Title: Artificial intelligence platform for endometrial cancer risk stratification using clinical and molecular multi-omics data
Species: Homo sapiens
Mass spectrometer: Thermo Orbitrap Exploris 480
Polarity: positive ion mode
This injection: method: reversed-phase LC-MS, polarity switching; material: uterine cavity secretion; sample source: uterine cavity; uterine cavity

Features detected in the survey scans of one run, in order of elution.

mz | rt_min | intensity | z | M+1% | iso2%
779.840 | 4.47 | 6.1e6 | 2 | 77 | -
681.276 | 4.47 | 4.9e6 | 1 | 58 | 13
423.275 | 4.47 | 4.6e6 | 2 | 46 | -
622.401 | 4.47 | 4.2e6 | 1 | 32 | 6
692.809 | 4.47 | 1.9e6 | 2 | 75 | -
711.684 | 4.47 | 1.8e6 | 3 | 119 | -
677.406 | 4.47 | 1.8e6 | 1 | 32 | -
790.830 | 4.47 | 1.5e6 | 2 | 72 | -
787.824 | 4.47 | 1.1e6 | 2 | 69 | -
85.428 | 4.47 | 9.5e5 | - | - | -
798.814 | 4.47 | 8.8e5 | 2 | 49 | -
801.821 | 4.47 | 7.1e5 | 2 | 68 | -
425.753 | 4.47 | 6.9e5 | - | - | -
520.229 | 4.47 | 6.7e5 | 3 | 83 | -
598.799 | 4.48 | 1.2e7 | 2 | 64 | -
494.285 | 4.48 | 6.8e6 | 2 | 56 | -
548.782 | 4.48 | 4.0e6 | 2 | 51 | -
609.790 | 4.48 | 2.9e6 | 2 | 57 | -
828.516 | 4.48 | 2.7e6 | 1 | 41 | -
414.762 | 4.48 | 2.4e6 | 2 | 39 | -
211.144 | 4.48 | 1.0e6 | - | - | -
505.276 | 4.48 | 8.2e5 | 2 | 49 | -
99.531 | 4.48 | 8.1e5 | - | - | -
833.472 | 4.48 | 8.0e5 | - | - | -
406.248 | 4.48 | 6.6e5 | - | - | -
551.798 | 4.49 | 3.7e6 | 2 | 57 | -
620.781 | 4.49 | 9.1e5 | 2 | 66 | -
497.312 | 4.49 | 8.0e5 | 2 | 45 | -
413.182 | 4.49 | 6.5e5 | 2 | 66 | -
541.285 | 4.50 | 8.5e6 | 2 | 57 | -
445.288 | 4.50 | 6.0e6 | 2 | 41 | -
1005.455 | 4.50 | 2.6e6 | 1 | 46 | 19
436.775 | 4.50 | 2.4e6 | 2 | 42 | -
872.542 | 4.50 | 2.1e6 | 1 | 49 | -
552.275 | 4.50 | 1.7e6 | 2 | 72 | -
721.433 | 4.50 | 1.1e6 | - | - | -
514.222 | 4.50 | 1.0e6 | 2 | 54 | -
765.382 | 4.50 | 8.9e5 | 2 | 87 | -
383.699 | 4.50 | 7.5e5 | - | - | -
666.427 | 4.52 | 3.2e6 | 1 | 34 | -
669.856 | 4.52 | 3.1e6 | 2 | 85 | -
271.152 | 4.52 | 2.7e6 | 1 | 13 | -
874.397 | 4.52 | 1.1e6 | 1 | 38 | -
640.330 | 4.52 | 8.1e5 | 2 | 84 | -
447.766 | 4.52 | 7.5e5 | - | - | -
333.717 | 4.52 | 7.1e5 | - | - | -
877.497 | 4.52 | 7.0e5 | - | - | -
74.060 | 4.53 | 3.3e6 | - | - | -
548.758 | 4.53 | 1.1e6 | 2 | 54 | -
609.324 | 4.53 | 9.4e5 | 1 | 32 | -
519.325 | 4.53 | 9.3e5 | - | - | -
315.134 | 4.53 | 7.8e5 | - | - | -
467.301 | 4.54 | 7.7e6 | 2 | 49 | -
470.761 | 4.54 | 3.9e6 | 2 | 44 | -
458.788 | 4.54 | 2.6e6 | 2 | 45 | -
916.568 | 4.54 | 1.7e6 | 1 | 45 | -
469.779 | 4.54 | 1.1e6 | 2 | 40 | -
443.227 | 4.54 | 1.1e6 | - | - | -
825.750 | 4.54 | 9.0e5 | 3 | 165 | -
421.244 | 4.54 | 7.6e5 | - | - | -
530.283 | 4.54 | 6.5e5 | - | - | -
128.045 | 4.55 | 1.5e6 | - | - | -
736.872 | 4.55 | 1.0e6 | 2 | 92 | -
251.126 | 4.55 | 6.4e5 | - | - | -
733.331 | 4.56 | 5.7e6 | 2 | 72 | -
275.049 | 4.56 | 2.4e6 | 1 | 11 | -
710.453 | 4.56 | 2.3e6 | 1 | 40 | -
744.321 | 4.56 | 1.6e6 | 2 | 77 | -
529.921 | 4.56 | 1.2e6 | 3 | 80 | -
355.730 | 4.56 | 8.7e5 | - | - | -
156.011 | 4.56 | 6.5e5 | - | - | -
489.314 | 4.57 | 1.1e7 | 2 | 49 | -
480.801 | 4.57 | 2.3e6 | 2 | 41 | -
960.594 | 4.57 | 1.3e6 | - | - | -
794.378 | 4.57 | 1.2e6 | 2 | 105 | -
965.548 | 4.57 | 6.9e5 | - | - | -
239.089 | 4.58 | 1.2e7 | 1 | 11 | -
173.081 | 4.58 | 6.6e6 | 1 | 10 | -
155.070 | 4.58 | 1.6e6 | - | - | -
574.801 | 4.58 | 1.1e6 | 2 | 55 | -
590.820 | 4.58 | 9.3e5 | 2 | 72 | -
111.044 | 4.58 | 8.2e5 | - | - | -
563.350 | 4.58 | 7.7e5 | - | - | -
754.479 | 4.59 | 1.7e6 | 1 | 33 | -
697.868 | 4.59 | 6.5e5 | 2 | 75 | -
463.706 | 4.60 | 4.2e6 | 2 | 66 | -
502.814 | 4.60 | 2.5e6 | 2 | 49 | -
513.805 | 4.60 | 2.0e6 | 2 | 55 | -
1004.620 | 4.60 | 9.3e5 | 1 | 46 | -
386.257 | 4.60 | 8.4e5 | - | - | -
539.280 | 4.60 | 8.0e5 | - | - | -
211.034 | 4.60 | 7.9e5 | - | - | -
585.364 | 4.60 | 6.9e5 | 2 | 56 | -
377.743 | 4.60 | 6.5e5 | - | - | -
672.440 | 4.62 | 9.1e5 | - | - | -
598.316 | 4.62 | 9.1e5 | - | - | -
580.272 | 4.62 | 7.2e5 | - | - | -
524.827 | 4.63 | 2.4e6 | 2 | 55 | -
535.818 | 4.63 | 2.3e6 | - | - | -
408.270 | 4.63 | 1.3e6 | - | - | -
798.505 | 4.63 | 1.2e6 | 1 | 36 | -
510.288 | 4.63 | 1.1e6 | - | - | -
1048.647 | 4.63 | 8.3e5 | 1 | 51 | -
607.377 | 4.63 | 6.5e5 | - | - | -
304.212 | 4.64 | 2.1e6 | - | - | -
438.235 | 4.64 | 1.1e6 | - | - | -
210.110 | 4.64 | 8.4e5 | - | - | -
170.118 | 4.64 | 6.8e5 | - | - | -
332.243 | 4.64 | 6.7e5 | - | - | -
394.246 | 4.64 | 6.5e5 | - | - | -
215.049 | 4.65 | 8.7e6 | 1 | 10 | 6
445.084 | 4.65 | 5.9e6 | 1 | 20 | 7
367.042 | 4.65 | 5.0e6 | 1 | 20 | 10
546.840 | 4.65 | 2.5e6 | 2 | 57 | -
411.005 | 4.65 | 1.7e6 | 1 | 20 | -
197.038 | 4.65 | 1.6e6 | - | - | -
389.024 | 4.65 | 1.5e6 | 1 | 24 | -
345.034 | 4.65 | 1.3e6 | - | - | -
295.057 | 4.65 | 1.1e6 | - | - | -
625.282 | 4.65 | 1.1e6 | 1 | 31 | -
300.178 | 4.65 | 8.3e5 | - | - | -
921.054 | 4.65 | 8.1e5 | - | - | -
466.014 | 4.65 | 7.9e5 | - | - | -
277.047 | 4.65 | 7.8e5 | - | - | -
472.022 | 4.66 | 2.7e6 | 1 | 20 | -
171.059 | 4.66 | 2.7e6 | - | - | -
557.831 | 4.66 | 2.5e6 | 2 | 58 | -
169.043 | 4.66 | 9.3e5 | - | - | -
443.323 | 4.66 | 9.0e5 | - | - | -
321.036 | 4.66 | 6.4e5 | - | - | -
430.283 | 4.67 | 1.2e6 | 2 | 38 | -
582.322 | 4.67 | 8.6e5 | - | - | -
789.719 | 4.67 | 7.2e5 | - | - | -
842.531 | 4.67 | 6.5e5 | - | - | -
361.139 | 4.68 | 5.0e6 | 1 | 19 | -
579.844 | 4.68 | 2.6e6 | 2 | 70 | -
568.853 | 4.68 | 2.5e6 | 2 | 53 | -
608.783 | 4.68 | 1.4e6 | 2 | 54 | -
655.698 | 4.68 | 1.1e6 | 3 | 113 | -
383.121 | 4.68 | 8.7e5 | - | - | -
452.296 | 4.69 | 1.3e6 | 2 | 49 | -
840.951 | 4.69 | 1.3e6 | 2 | 158 | -
560.970 | 4.69 | 1.0e6 | 3 | 100 | -
632.564 | 4.69 | 9.3e5 | 2 | 71 | -
632.815 | 4.69 | 8.7e5 | - | - | -
397.227 | 4.69 | 8.0e5 | - | - | -
605.807 | 4.69 | 7.7e5 | 2 | 65 | -
843.082 | 4.69 | 6.7e5 | 3 | 156 | -
273.168 | 4.70 | 1.1e7 | 1 | 13 | -
601.858 | 4.70 | 3.0e6 | 2 | 59 | -
590.866 | 4.70 | 2.6e6 | 2 | 55 | -
251.186 | 4.70 | 1.7e6 | - | - | -
399.922 | 4.70 | 1.4e6 | 3 | 61 | -
405.598 | 4.70 | 1.1e6 | - | - | -
719.391 | 4.70 | 1.0e6 | 2 | 94 | -
703.370 | 4.70 | 8.4e5 | 2 | 82 | -
604.336 | 4.70 | 8.3e5 | - | - | -
744.376 | 4.70 | 8.0e5 | - | - | -
271.116 | 4.70 | 7.6e5 | - | - | -
657.681 | 4.70 | 6.9e5 | 3 | 69 | -
608.202 | 4.70 | 6.4e5 | - | - | -
665.854 | 4.71 | 4.9e6 | 2 | 68 | -
474.309 | 4.71 | 1.3e6 | 2 | 42 | -
552.056 | 4.71 | 1.0e6 | - | - | -
676.844 | 4.71 | 9.9e5 | 2 | 59 | -
120.044 | 4.71 | 8.4e5 | - | - | -
765.377 | 4.71 | 8.1e5 | - | - | -
695.961 | 4.71 | 7.8e5 | - | - | -
501.812 | 4.71 | 7.6e5 | - | - | -
735.739 | 4.73 | 3.3e6 | 3 | 108 | -
623.871 | 4.73 | 2.7e6 | 2 | 83 | -
414.598 | 4.73 | 2.5e6 | 3 | 54 | -
420.273 | 4.73 | 2.1e6 | 3 | 76 | -
919.954 | 4.73 | 2.0e6 | 2 | 93 | -
612.880 | 4.73 | 2.0e6 | 2 | 62 | -
160.045 | 4.73 | 1.1e6 | - | - | -
552.306 | 4.73 | 1.1e6 | - | - | -
518.927 | 4.73 | 9.4e5 | - | - | -
869.447 | 4.73 | 9.2e5 | 2 | 96 | -
779.896 | 4.74 | 7.9e6 | 2 | 82 | -
520.267 | 4.74 | 3.8e6 | 3 | 71 | -
434.949 | 4.74 | 3.6e6 | 3 | 89 | -
429.273 | 4.74 | 3.5e6 | 3 | 62 | -
808.832 | 4.74 | 1.9e6 | 2 | 75 | -
527.762 | 4.74 | 1.2e6 | - | - | -
423.932 | 4.74 | 1.1e6 | - | - | -
931.449 | 4.74 | 7.1e5 | - | - | -
98.975 | 4.75 | 6.5e6 | - | - | -
569.270 | 4.75 | 5.2e6 | 3 | 88 | -
853.401 | 4.75 | 4.1e6 | 2 | 89 | -
645.884 | 4.75 | 2.8e6 | 2 | 82 | -
546.055 | 4.75 | 2.8e6 | - | - | -
634.893 | 4.75 | 2.1e6 | 2 | 62 | -
80.786 | 4.75 | 1.4e6 | - | - | -
790.887 | 4.75 | 1.3e6 | - | - | -
304.212 | 4.75 | 1.2e6 | - | - | -
496.321 | 4.75 | 1.0e6 | 2 | 62 | -
648.362 | 4.75 | 1.0e6 | - | - | -
864.392 | 4.75 | 9.7e5 | 2 | 84 | -
682.364 | 4.75 | 9.6e5 | 2 | 63 | -
738.906 | 4.75 | 8.8e5 | 2 | 95 | -
80.823 | 4.75 | 8.6e5 | - | - | -
71.490 | 4.75 | 8.3e5 | - | - | -
162.055 | 4.75 | 7.4e5 | - | - | -
739.719 | 4.75 | 7.4e5 | - | - | -
545.554 | 4.76 | 9.3e6 | - | - | -
545.303 | 4.76 | 7.2e6 | 2 | 105 | -
449.624 | 4.76 | 5.7e6 | 3 | 73 | -
443.948 | 4.76 | 4.1e6 | 3 | 66 | -
667.896 | 4.76 | 3.0e6 | 1 | 32 | -
1089.602 | 4.76 | 1.5e6 | 2 | 113 | -
657.406 | 4.76 | 1.4e6 | - | - | -
438.273 | 4.76 | 1.2e6 | 3 | 45 | -
80.749 | 4.76 | 1.2e6 | - | - | -
681.276 | 4.76 | 1.1e6 | 1 | 42 | -
741.387 | 4.76 | 1.1e6 | 3 | 110 | -
73.936 | 4.76 | 8.1e5 | - | - | -
718.357 | 4.76 | 6.7e5 | - | - | -
734.063 | 4.77 | 3.2e6 | 3 | 132 | -
238.107 | 4.77 | 1.1e6 | - | - | -
176.023 | 4.77 | 1.1e6 | - | - | -
260.090 | 4.77 | 8.9e5 | - | - | -
120.081 | 4.77 | 7.9e5 | - | - | -
464.300 | 4.78 | 7.4e6 | 3 | 77 | -
689.909 | 4.78 | 3.8e6 | 2 | 58 | -
458.624 | 4.78 | 3.6e6 | 3 | 74 | -
489.582 | 4.78 | 2.2e6 | 3 | 87 | -
678.919 | 4.78 | 1.7e6 | - | - | -
733.869 | 4.78 | 1.7e6 | 1 | 51 | -
548.312 | 4.78 | 1.0e6 | 2 | 70 | -
736.880 | 4.78 | 7.4e5 | - | - | -
473.299 | 4.79 | 3.3e6 | 3 | 82 | -
711.922 | 4.79 | 3.0e6 | 2 | 61 | -
212.092 | 4.79 | 1.8e6 | - | - | -
480.626 | 4.79 | 1.2e6 | 3 | 76 | -
700.932 | 4.79 | 1.1e6 | 2 | 83 | -
192.102 | 4.79 | 8.9e5 | - | - | -
818.387 | 4.79 | 8.4e5 | 2 | 59 | -
150.091 | 4.79 | 7.5e5 | - | - | -
883.410 | 4.79 | 7.2e5 | - | - | -
478.975 | 4.80 | 1.0e7 | 3 | 68 | -
460.207 | 4.80 | 1.2e6 | - | - | -
467.623 | 4.80 | 1.1e6 | 3 | 55 | -
643.858 | 4.80 | 1.1e6 | - | - | -
752.713 | 4.80 | 9.0e5 | - | - | -
78.828 | 4.80 | 7.4e5 | - | - | -
474.952 | 4.80 | 6.5e5 | - | - | -
493.650 | 4.81 | 1.2e7 | 3 | 69 | -
706.616 | 4.81 | 8.6e6 | - | - | -
706.366 | 4.81 | 8.2e6 | 2 | 69 | -
487.974 | 4.81 | 4.1e6 | 3 | 67 | -
941.152 | 4.81 | 3.4e6 | 3 | 147 | -
276.126 | 4.81 | 3.0e6 | - | - | -
565.094 | 4.81 | 2.5e6 | - | - | -
733.935 | 4.81 | 2.5e6 | 2 | 66 | -
565.695 | 4.81 | 2.1e6 | - | - | -
495.302 | 4.81 | 1.4e6 | 3 | 79 | -
123.117 | 4.81 | 1.1e6 | - | - | -
948.478 | 4.81 | 9.7e5 | 3 | 152 | -
714.398 | 4.81 | 8.5e5 | - | - | -
774.749 | 4.81 | 7.8e5 | - | - | -
1018.816 | 4.81 | 7.6e5 | - | - | -
721.065 | 4.81 | 7.5e5 | - | - | -
567.615 | 4.81 | 6.8e5 | - | - | -
787.827 | 4.82 | 8.8e6 | 2 | 78 | -
765.077 | 4.82 | 7.7e6 | 3 | 107 | -
706.115 | 4.82 | 5.9e6 | 1 | 43 | -
565.294 | 4.82 | 4.9e6 | - | - | -
502.650 | 4.82 | 4.2e6 | 3 | 71 | -
565.495 | 4.82 | 2.8e6 | - | - | -
798.817 | 4.82 | 2.4e6 | 2 | 64 | -
755.948 | 4.82 | 2.0e6 | 2 | 87 | -
509.977 | 4.82 | 1.8e6 | 3 | 67 | -
574.310 | 4.82 | 1.8e6 | 2 | 57 | -
574.059 | 4.82 | 1.5e6 | 2 | 85 | -
772.406 | 4.82 | 1.5e6 | 3 | 88 | -
714.976 | 4.82 | 1.3e6 | - | - | -
774.415 | 4.82 | 1.2e6 | - | - | -
482.299 | 4.82 | 1.2e6 | 3 | 65 | -
926.563 | 4.82 | 1.1e6 | - | - | -
722.945 | 4.82 | 1.0e6 | - | - | -
758.426 | 4.82 | 6.5e5 | - | - | -
524.987 | 4.84 | 1.6e6 | - | - | -
795.810 | 4.84 | 1.1e6 | 2 | 90 | -
565.896 | 4.84 | 1.0e6 | - | - | -
86.316 | 4.84 | 6.9e5 | - | - | -
325.248 | 4.84 | 6.8e5 | - | - | -
775.484 | 4.85 | 8.3e6 | 2 | 85 | -
517.325 | 4.85 | 4.2e6 | 3 | 80 | -
777.961 | 4.85 | 2.1e6 | 1 | 27 | -
645.319 | 4.85 | 1.5e6 | 3 | 93 | -
779.883 | 4.85 | 1.4e6 | - | - | -
926.654 | 4.85 | 8.9e5 | - | - | -
526.325 | 4.85 | 8.2e5 | - | - | -
797.497 | 4.86 | 7.1e6 | 2 | 95 | -
532.001 | 4.86 | 3.9e6 | 3 | 63 | -
845.385 | 4.86 | 2.9e6 | 2 | 104 | -
952.852 | 4.86 | 2.7e6 | - | - | -
953.050 | 4.86 | 2.2e6 | - | - | -
953.249 | 4.86 | 1.4e6 | - | - | -
536.281 | 4.86 | 1.3e6 | 2 | 74 | -
1019.018 | 4.86 | 1.1e6 | - | - | -
953.652 | 4.86 | 1.0e6 | - | - | -
200.059 | 4.86 | 9.1e5 | - | - | -
1071.957 | 4.86 | 8.9e5 | - | - | -
819.510 | 4.87 | 6.9e6 | 2 | 90 | -
546.676 | 4.87 | 3.6e6 | 3 | 96 | -
554.003 | 4.87 | 2.1e6 | 3 | 83 | -
539.328 | 4.87 | 2.0e6 | - | - | -
821.987 | 4.87 | 1.7e6 | 2 | 79 | -
953.451 | 4.87 | 1.2e6 | - | - | -
959.057 | 4.87 | 1.2e6 | - | - | -
958.945 | 4.87 | 1.2e6 | - | - | -
615.334 | 4.87 | 1.1e6 | - | - | -
731.407 | 4.88 | 3.4e6 | 3 | 129 | -
206.081 | 4.88 | 1.3e6 | - | - | -
250.045 | 4.88 | 1.3e6 | - | - | -
549.309 | 4.88 | 1.2e6 | - | - | -
926.471 | 4.88 | 9.6e5 | - | - | -
201.112 | 4.88 | 6.5e5 | - | - | -
841.523 | 4.89 | 4.7e6 | 2 | 74 | -
665.325 | 4.89 | 3.7e6 | 2 | 68 | -
561.351 | 4.89 | 2.6e6 | 3 | 73 | -
827.379 | 4.89 | 2.5e6 | 2 | 96 | -
568.679 | 4.89 | 2.3e6 | 3 | 60 | -
779.429 | 4.89 | 1.5e6 | - | - | -
549.058 | 4.89 | 1.5e6 | - | - | -
952.965 | 4.89 | 1.3e6 | - | - | -
883.410 | 4.89 | 1.3e6 | - | - | -
844.000 | 4.89 | 1.2e6 | 2 | 92 | -
838.369 | 4.89 | 7.9e5 | 2 | 108 | -
862.949 | 4.89 | 7.1e5 | - | - | -
863.049 | 4.89 | 7.1e5 | - | - | -
883.911 | 4.89 | 6.5e5 | - | - | -
863.536 | 4.90 | 3.8e6 | 2 | 92 | -
766.653 | 4.90 | 2.1e6 | - | - | -
779.518 | 4.90 | 2.1e6 | - | - | -
1071.585 | 4.90 | 2.0e6 | - | - | -
576.027 | 4.90 | 1.9e6 | 3 | 128 | -
583.354 | 4.90 | 1.8e6 | 3 | 86 | -
779.791 | 4.90 | 1.6e6 | - | - | -
598.028 | 4.90 | 1.4e6 | - | - | -
952.298 | 4.90 | 1.3e6 | - | - | -
830.783 | 4.90 | 1.2e6 | 3 | 94 | -
866.014 | 4.90 | 1.0e6 | - | - | -
1132.351 | 4.90 | 9.0e5 | - | - | -
958.722 | 4.90 | 8.2e5 | - | - | -
676.317 | 4.90 | 8.0e5 | - | - | -
1022.203 | 4.90 | 7.4e5 | - | - | -
857.971 | 4.90 | 6.9e5 | - | - | -
596.378 | 4.91 | 1.2e7 | 3 | 87 | -
791.420 | 4.91 | 1.1e7 | 1 | 7 | -
218.211 | 4.91 | 1.1e7 | 1 | 15 | -
791.671 | 4.91 | 9.3e6 | - | - | -
791.170 | 4.91 | 5.3e6 | 1 | 43 | -
791.922 | 4.91 | 4.4e6 | - | - | -
885.550 | 4.91 | 2.9e6 | 2 | 101 | -
633.338 | 4.91 | 2.5e6 | - | - | -
1054.558 | 4.91 | 2.2e6 | 3 | 192 | -
633.739 | 4.91 | 2.2e6 | - | - | -
857.569 | 4.91 | 2.1e6 | - | - | -
590.702 | 4.91 | 1.6e6 | 3 | 82 | -
780.752 | 4.91 | 1.3e6 | 3 | 136 | -
766.904 | 4.91 | 1.0e6 | - | - | -
865.128 | 4.91 | 9.0e5 | - | - | -
1062.219 | 4.91 | 8.1e5 | - | - | -
800.423 | 4.91 | 8.0e5 | 3 | 224 | -
797.166 | 4.91 | 6.9e5 | - | - | -
611.053 | 4.92 | 8.6e6 | 3 | 99 | -
492.795 | 4.92 | 6.9e6 | 2 | 47 | -
677.326 | 4.92 | 5.6e6 | 2 | 74 | -
857.269 | 4.92 | 2.4e6 | 2 | 56 | -
907.564 | 4.92 | 2.3e6 | 2 | 92 | -
857.168 | 4.92 | 1.9e6 | 2 | 84 | -
952.410 | 4.92 | 1.9e6 | 3 | 154 | -
1071.461 | 4.92 | 1.7e6 | - | - | -
503.786 | 4.92 | 1.4e6 | - | - | -
633.538 | 4.92 | 1.4e6 | - | - | -
950.445 | 4.92 | 1.3e6 | - | - | -
1071.334 | 4.92 | 1.3e6 | 2 | 97 | -
950.246 | 4.92 | 1.2e6 | - | - | -
315.134 | 4.92 | 1.2e6 | - | - | -
659.825 | 4.92 | 1.1e6 | - | - | -
950.044 | 4.92 | 1.1e6 | - | - | -
688.317 | 4.92 | 1.0e6 | 2 | 72 | -
857.870 | 4.92 | 1.0e6 | - | - | -
436.153 | 4.92 | 9.3e5 | - | - | -
950.647 | 4.92 | 7.3e5 | - | - | -
959.168 | 4.92 | 6.8e5 | - | - | -
862.898 | 4.94 | 8.3e6 | 2 | 84 | -
625.729 | 4.94 | 6.9e6 | 3 | 103 | -
98.975 | 4.94 | 5.3e6 | - | - | -
857.369 | 4.94 | 2.3e6 | - | - | -
952.522 | 4.94 | 2.3e6 | - | - | -
873.889 | 4.94 | 2.0e6 | 2 | 90 | -
929.576 | 4.94 | 1.5e6 | - | - | -
474.056 | 4.94 | 1.4e6 | - | - | -
779.699 | 4.94 | 1.4e6 | - | - | -
714.893 | 4.94 | 1.4e6 | - | - | -
659.670 | 4.94 | 1.1e6 | - | - | -
